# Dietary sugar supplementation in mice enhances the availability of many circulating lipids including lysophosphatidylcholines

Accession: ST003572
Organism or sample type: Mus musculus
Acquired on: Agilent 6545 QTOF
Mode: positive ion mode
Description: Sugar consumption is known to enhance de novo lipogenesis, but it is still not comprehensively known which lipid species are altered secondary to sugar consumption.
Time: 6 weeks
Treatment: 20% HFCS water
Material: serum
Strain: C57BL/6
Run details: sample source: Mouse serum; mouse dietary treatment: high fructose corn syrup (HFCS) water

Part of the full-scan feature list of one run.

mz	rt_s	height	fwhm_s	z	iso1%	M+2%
485.4	77	6.0e3	3	1	25	5
384.8	77	4.7e3	4	1	16	-
385.3	77	2.1e3	3	-	-	-
1171.3	78	2.4e3	5	1	38	16
990.4	78	8.1e3	4	1	34	15
973.3	78	7.2e3	3	1	42	13
1149.3	78	6.0e3	4	1	34	12
995.3	78	2.1e3	5	1	42	15
248.1	79	2.5e3	2	-	-	-
258.1	79	2.0e5	3	1	6	1
204.1	79	1.3e5	1	1	11	1
162.1	79	5.1e4	2	1	3	1
184.1	79	1.1e4	3	1	6	-
202.2	79	4.1e3	1	-	-	-
159.1	79	3.5e3	3	-	-	-
166.1	79	2.5e3	3	-	-	-
160.1	80	4.8e4	3	1	7	-
202.2	80	6.2e3	2	-	-	-
316.2	80	5.3e3	1	-	-	-
154.1	80	2.2e3	3	-	-	-
194.1	80	1.9e3	2	-	-	-
204.1	81	1.9e5	3	1	7	1
248.2	81	3.9e3	3	1	20	-
163.1	81	3.8e3	4	-	-	-
432.3	81	3.1e3	2	-	-	-
174.1	81	2.5e3	4	1	16	28
154.1	81	1.8e3	4	-	-	-
192.2	82	5.7e3	4	1	15	-
194.1	82	2.3e3	3	-	-	-
191.1	82	2.0e3	8	-	-	-
319.1	82	3.8e3	2	-	-	-
275.1	82	2.9e3	4	1	14	-
205.1	82	2.1e3	5	-	-	-
231.1	82	1.9e3	6	-	-	-
232.2	82	1.9e3	3	-	-	-
363.2	82	1.9e3	4	-	-	-
153.1	82	1.9e3	4	-	-	-
166.1	83	6.8e3	5	1	14	7
221.0	83	3.4e3	2	-	-	-
217.1	83	2.0e3	2	-	-	-
280.1	83	1.7e4	2	1	8	-
432.3	83	7.0e3	2	1	17	-
257.1	83	6.5e3	2	-	-	-
564.4	83	4.2e3	6	1	31	-
608.4	83	3.2e3	5	1	35	-
158.1	83	2.8e3	4	-	-	-
247.1	83	2.6e3	4	-	-	-
180.1	83	2.1e3	5	-	-	-
520.3	84	5.9e3	6	1	27	-
437.2	84	5.3e3	3	-	-	-
652.4	84	2.2e3	6	1	33	-
158.1	85	1.9e3	3	-	-	-
393.2	85	1.0e4	5	1	17	4
432.3	85	9.4e3	4	1	22	4
476.3	85	7.2e3	7	1	22	5
437.2	85	7.2e3	2	1	18	5
481.3	85	4.3e3	5	1	25	-
525.3	85	2.8e3	5	1	26	-
235.2	85	2.3e3	3	-	-	-
569.3	85	2.0e3	5	1	31	-
415.3	85	1.8e3	6	-	-	-
349.2	86	1.6e4	4	1	13	3
371.2	86	4.2e3	6	-	-	-
274.1	86	2.3e3	6	-	-	-
384.8	86	2.1e3	4	-	-	-
305.2	87	2.6e4	4	1	11	-
316.2	87	2.0e4	3	1	15	5
327.2	87	1.1e4	5	1	16	3
388.3	87	1.0e4	6	1	18	-
261.1	87	2.4e4	3	1	10	3
217.1	87	2.1e4	3	1	7	-
283.2	87	1.4e4	4	1	15	2
344.2	87	9.9e3	5	1	14	4
239.1	87	8.5e3	3	1	14	-
300.2	87	3.3e3	3	1	18	-
365.2	87	2.7e3	4	1	15	11
409.2	87	1.8e3	3	-	-	-
195.1	88	2.8e3	4	-	-	-
321.1	88	2.3e3	4	-	-	-
173.1	91	5.0e3	4	1	18	-
599.4	92	2.7e4	3	1	29	6
526.9	93	4.7e3	4	1	10	-
165.1	93	3.8e3	6	-	-	-
882.6	93	2.4e3	4	1	52	17
526.4	94	7.0e3	5	1	24	-
442.3	94	3.6e3	3	-	-	-
441.8	94	7.2e3	5	1	16	-
156.1	94	2.2e3	6	-	-	-
430.2	97	6.3e3	7	1	21	-
273.2	97	2.1e3	7	-	-	-
278.2	99	2.6e3	5	1	25	13
192.1	100	4.9e3	9	-	-	-
278.2	102	2.7e3	4	-	-	-
226.2	104	3.5e3	2	-	-	-
331.2	104	2.4e3	8	1	18	-
309.2	104	2.3e3	9	-	-	-
226.2	105	4.1e3	3	1	15	-
389.3	107	1.9e3	7	-	-	-
451.2	108	1.9e3	9	-	-	-
384.3	109	3.0e3	7	1	28	-
367.3	109	2.7e3	6	-	-	-
171.1	109	2.9e3	5	1	14	-
583.4	109	2.4e3	8	1	38	-
177.0	113	9.1e3	320	-	-	-
159.0	113	3.7e3	316	-	-	-
713.4	113	2.0e3	4	1	33	-
228.2	113	3.5e3	7	1	17	-
460.3	114	2.5e3	2	-	-	-
489.3	115	3.1e3	2	-	-	-
163.1	115	1.9e3	6	-	-	-
442.3	116	4.5e3	7	1	22	-
265.1	117	2.3e3	7	-	-	-
503.3	118	3.2e3	6	1	35	-
387.2	118	1.2e6	7	1	23	3
267.1	118	1.3e5	7	1	12	-
790.4	118	3.3e4	6	1	39	11
426.1	118	2.7e3	9	-	-	-
404.2	119	2.0e5	7	1	18	3
460.3	119	5.6e3	5	1	34	8
474.3	119	1.4e5	8	1	22	4
409.2	119	2.0e4	9	1	22	4
488.3	119	1.8e4	9	1	27	-
281.1	119	1.8e4	7	1	19	3
369.2	119	1.4e4	7	1	26	4
249.1	119	5.3e3	8	1	18	-
263.1	119	2.8e3	8	1	18	-
425.1	120	1.3e4	8	-	-	-
795.3	120	3.6e3	6	1	50	16
431.2	120	3.0e4	10	1	21	-
269.1	120	1.9e3	7	-	-	-
500.4	125	2.7e3	8	-	-	-
274.3	129	2.5e3	6	1	18	-
172.2	135	5.6e3	5	1	16	-
558.4	135	1.8e3	9	1	34	-
343.3	138	2.6e3	6	1	31	-
226.3	144	3.5e3	7	1	16	-
267.1	146	2.8e3	7	1	18	-
237.1	147	2.2e3	3	-	-	-
387.2	148	8.2e3	7	1	22	-
474.3	148	4.8e3	7	1	31	7
488.3	149	3.4e3	7	1	30	-
320.3	149	2.0e3	8	-	-	-
237.1	150	4.8e3	7	1	14	-
370.3	156	2.5e3	8	1	24	-
199.0	157	4.6e3	547	-	-	-
304.3	158	3.4e3	9	1	28	-
352.9	158	3.1e3	213	-	-	-
230.2	164	2.1e3	9	1	17	-
288.3	166	2.6e3	6	1	19	-
369.2	169	3.1e3	8	-	-	-
280.2	169	2.8e3	6	1	24	-
456.3	169	2.3e3	8	1	32	-
327.1	170	3.2e3	7	1	25	-
219.2	170	2.6e3	6	1	19	-
374.9	183	2.0e3	196	-	-	-
501.4	183	2.0e3	9	-	-	-
542.3	185	2.1e4	7	1	30	6
468.3	197	4.1e3	7	1	27	-
518.3	200	9.3e3	7	1	25	7
494.3	201	6.7e3	8	1	26	4
848.5	202	2.1e3	11	1	47	17
804.5	204	2.0e3	10	1	51	-
760.5	207	1.9e3	10	1	47	-
568.3	208	5.9e4	7	1	26	5
494.3	215	5.6e4	7	1	21	4
544.3	220	5.2e4	7	1	24	4
568.3	220	3.6e5	8	1	31	4
314.3	220	3.5e3	9	1	27	-
616.5	222	2.0e3	7	1	37	-
184.1	223	5.0e3	12	-	-	-
520.3	225	8.1e4	7	1	22	4
572.4	225	2.9e3	9	-	-	-
528.4	228	2.9e3	3	1	41	-
332.3	229	2.5e3	10	-	-	-
528.4	230	3.9e3	3	-	-	-
526.3	230	3.7e3	8	-	-	-
616.2	232	2.7e4	11	1	35	7
528.4	233	2.9e3	3	-	-	-
484.4	234	4.9e3	9	1	28	-
566.3	234	1.9e3	8	1	32	-
544.3	235	4.2e5	8	1	29	4
440.4	239	5.5e3	8	1	24	5
520.3	243	6.0e5	8	1	26	3
396.3	243	4.2e3	9	1	26	-
542.3	243	3.0e3	8	1	34	-
371.2	247	3.7e3	7	1	19	-
352.3	248	1.8e3	8	1	25	-
502.3	248	2.6e3	7	-	-	-
335.3	249	2.4e3	8	1	23	-
570.4	251	5.0e3	8	1	32	9
291.3	255	1.9e3	7	1	23	-
232.2	258	1.8e3	6	-	-	-
546.4	258	7.8e3	8	1	29	6
369.1	267	2.4e3	8	1	29	-
372.3	270	2.3e3	9	1	26	-
184.1	272	4.3e3	9	-	-	-
496.3	272	8.3e4	7	1	19	3
578.3	277	2.1e3	3	-	-	-
546.4	278	5.8e4	7	1	22	4
577.3	279	1.3e4	9	-	-	-
249.1	279	3.6e3	8	-	-	-
678.5	279	2.0e3	10	1	37	-
369.2	280	3.4e3	9	-	-	-
489.2	281	3.3e4	8	1	28	-
506.3	281	8.0e3	9	1	31	-
576.3	281	4.1e4	8	-	-	-
590.3	281	7.6e3	9	1	40	9
570.4	282	2.2e3	7	1	39	-
634.5	284	2.4e3	9	1	38	-
556.4	285	1.9e3	15	-	-	-
590.4	289	2.2e3	9	-	-	-
512.4	293	2.2e3	16	1	32	-
546.4	293	1.8e3	10	1	42	-
496.3	297	6.1e5	8	1	24	3
518.3	297	4.3e3	7	1	28	-
184.1	298	4.8e3	9	-	-	-
522.4	299	4.6e4	8	1	22	5
468.4	299	2.1e3	17	1	32	-
546.4	308	6.2e3	7	1	32	-
454.3	310	6.5e3	8	1	25	4
282.3	310	5.3e3	18	-	-	-
426.4	311	3.0e3	10	1	32	-
281.2	319	2.9e3	9	-	-	-
522.4	323	4.1e5	9	1	27	4
544.3	323	3.2e3	8	1	33	-
282.3	330	5.5e3	5	-	-	-
570.5	331	1.8e3	26	1	38	-
526.4	338	2.1e3	23	1	34	14
282.3	346	6.1e3	13	-	-	-
482.4	346	2.2e3	13	1	29	-
321.2	351	2.1e3	8	1	27	-
482.4	356	1.9e3	7	-	-	-
356.4	363	2.5e3	12	-	-	-
336.3	376	3.5e3	9	-	-	-
590.3	384	2.7e3	7	1	35	-
576.3	385	4.2e3	7	1	34	-
433.2	385	2.2e3	6	1	21	-
439.4	392	2.3e3	12	1	33	-
352.3	392	3.7e3	8	1	23	-
282.3	396	6.6e3	68	-	-	-
524.4	403	7.2e3	8	1	28	-
524.4	433	7.1e4	4	1	23	4
681.3	447	7.5e3	8	1	35	8
654.3	447	1.7e5	7	1	29	4
724.4	447	7.9e4	7	1	34	6
637.3	447	7.1e4	7	1	28	5
738.4	447	3.7e4	7	1	34	7
659.3	447	1.4e4	8	1	29	6
675.3	447	2.4e3	8	1	43	18
482.3	453	5.6e3	7	1	26	-
234.2	453	2.6e3	6	1	22	-
550.4	454	1.9e3	6	1	35	-
440.4	481	1.7e4	3	-	-	-
441.4	482	4.9e3	6	1	18	-
441.4	485	2.2e3	6	-	-	-
354.3	487	2.4e3	7	1	23	-
283.3	510	2.1e3	43	-	-	-
430.4	531	2.0e3	4	1	27	-
408.3	536	1.9e3	7	-	-	-
473.4	537	3.1e3	6	1	28	-
283.3	549	1.9e3	42	-	-	-
228.2	568	1.9e3	7	-	-	-
408.3	569	2.2e3	7	1	25	-
473.4	570	4.0e3	7	1	36	-
283.3	612	3.1e3	12	-	-	-
304.3	613	3.2e3	8	1	25	-
396.9	613	1.9e3	219	-	-	-
256.3	614	2.7e3	12	-	-	-
418.9	614	2.1e3	59	-	-	-
285.3	614	1.9e3	7	-	-	-
282.3	615	1.7e4	11	-	-	-
284.3	616	1.0e4	6	-	-	-
310.3	636	1.6e4	6	1	21	3
659.5	637	2.2e3	6	1	39	-
637.5	642	2.1e3	7	-	-	-
638.0	643	2.0e3	6	-	-	-
615.5	650	2.6e3	7	-	-	-
593.4	655	2.4e3	7	1	34	-
310.3	658	6.0e3	8	-	-	-
571.4	660	2.1e3	6	1	39	-
571.9	660	1.9e3	5	-	-	-
468.4	662	1.4e4	6	1	31	6
336.3	666	4.6e3	6	1	24	-
276.3	695	8.2e3	6	1	20	-
478.4	696	2.1e3	6	1	37	-
413.3	697	2.3e3	5	1	29	-
393.3	711	4.8e3	6	1	22	-
371.3	711	4.4e3	6	1	27	-
458.4	711	2.2e3	6	1	33	-
417.2	738	2.9e3	5	1	23	-
724.4	739	3.3e3	2	-	-	-
711.4	740	2.0e3	2	-	-	-
659.3	741	6.8e3	7	-	-	-
694.4	741	2.9e3	7	1	46	-
708.4	742	3.0e5	6	1	37	6
722.4	742	1.9e5	6	1	36	6
638.3	742	8.6e4	6	1	29	5
621.3	742	7.9e4	5	1	28	5
736.4	742	1.2e4	5	1	39	10
665.4	742	6.6e3	6	1	36	7
1263.6	742	3.0e3	4	1	68	26
643.3	743	4.1e4	6	1	29	5
660.3	743	2.4e3	7	1	35	-
540.4	752	5.7e3	6	1	32	8
312.3	761	3.0e4	5	1	19	2
282.3	761	1.1e4	10	1	17	11
334.3	762	8.0e3	5	1	24	-
304.3	762	4.1e3	6	1	15	10
220.9	762	3.4e3	216	-	-	-
382.4	766	2.8e3	9	1	27	-
360.3	766	4.9e4	7	1	20	2
697.7	767	9.6e3	8	1	44	11
619.6	767	3.7e3	8	1	45	15
212.2	769	2.7e3	7	1	15	-
254.2	769	2.3e3	7	1	22	-
184.2	769	2.3e3	7	-	-	-
198.2	770	2.5e3	7	1	15	-
240.2	770	2.4e3	7	1	17	-
338.3	770	8.6e5	7	1	22	2
675.7	770	4.4e5	6	1	49	9
321.3	770	1.1e4	7	1	26	-
226.2	770	2.5e3	7	-	-	-
156.1	770	2.4e3	7	-	-	-
170.2	771	2.5e3	7	1	17	-
303.3	771	2.4e3	7	1	31	-
268.3	771	2.2e3	7	1	26	-
242.9	782	2.0e3	310	-	-	-
697.7	792	2.4e3	6	1	49	12
675.7	793	5.5e4	5	1	40	7
338.3	793	2.2e5	6	1	20	2
360.3	793	5.9e3	6	1	22	-
321.3	794	3.2e3	6	1	22	-
712.5	798	2.4e3	6	1	48	12
642.4	799	3.3e3	5	1	41	-
441.3	815	1.8e3	24	-	-	-
801.6	851	1.4e4	5	1	47	13
822.5	851	7.9e3	6	1	51	19
219.2	851	2.0e3	5	1	18	-
806.5	851	1.9e3	6	1	54	-
804.6	875	4.3e3	7	1	50	19
340.4	889	7.4e4	5	1	20	2
679.7	889	8.3e3	5	1	45	9
705.7	890	3.1e3	4	1	48	15
366.4	891	1.7e4	5	1	24	4
568.5	893	3.5e3	6	-	-	-
429.4	897	2.9e3	6	1	29	-
780.6	897	2.9e3	8	1	50	-
522.5	897	2.5e3	5	1	25	-
670.5	898	1.9e3	6	1	49	-
740.5	900	2.7e3	5	-	-	-
366.4	911	3.8e3	6	1	27	-
756.6	911	5.8e3	14	1	40	-
780.6	916	1.5e4	8	1	43	12
806.6	917	4.5e3	15	1	52	24
802.5	917	2.0e3	8	1	59	-
782.6	931	3.2e3	12	1	48	15
756.6	941	4.0e3	10	1	48	-
725.6	944	4.7e3	4	1	41	11
703.6	946	2.1e4	5	1	38	8
806.6	947	1.1e6	2	-	-	-
806.6	949	1.4e6	5	1	49	13
1612.1	949	1.6e4	5	1	109	-
1231.8	949	4.0e3	7	1	44	7
1634.1	950	4.7e3	7	1	125	-
1004.5	950	2.7e3	11	1	53	-
1231.3	950	2.7e3	7	1	118	27
829.1	951	4.9e3	9	1	22	-
828.6	951	1.1e5	10	1	43	9
844.5	951	5.9e3	11	-	-	-
896.5	951	5.1e3	12	1	49	15
845.5	953	2.6e3	12	-	-	-
832.6	953	2.6e4	2	-	-	-
913.5	954	2.4e3	15	1	53	-
832.6	957	1.1e5	3	-	-	-
870.5	958	2.0e3	6	-	-	-
832.6	959	1.2e5	3	1	45	9
854.6	959	2.0e4	7	1	44	11
931.5	965	1.9e3	5	1	55	-
832.6	965	8.7e4	3	-	-	-
782.6	966	3.0e5	1	-	-	-
732.6	966	4.5e4	5	1	34	8
909.5	966	1.9e4	6	1	45	12
974.7	967	3.1e3	5	1	53	19
904.6	967	6.7e4	5	1	43	9
887.6	967	3.5e4	5	1	43	11
627.5	968	5.4e4	6	1	38	8
782.6	969	1.6e6	3	1	47	12
764.5	970	1.4e4	6	1	42	10
1564.1	971	2.2e4	4	1	97	-
804.6	973	6.9e4	4	1	40	-
805.1	973	2.6e3	5	-	-	-
820.5	974	3.4e3	6	1	49	-
872.5	975	3.2e3	6	1	51	14
830.6	978	1.3e4	8	1	43	-
808.6	980	1.6e5	9	1	41	8
761.6	980	8.1e3	2	-	-	-
722.6	981	3.8e3	4	-	-	-
758.6	981	1.1e6	3	1	43	10
1516.1	982	1.1e4	5	1	91	-
700.6	982	5.4e3	5	1	42	14
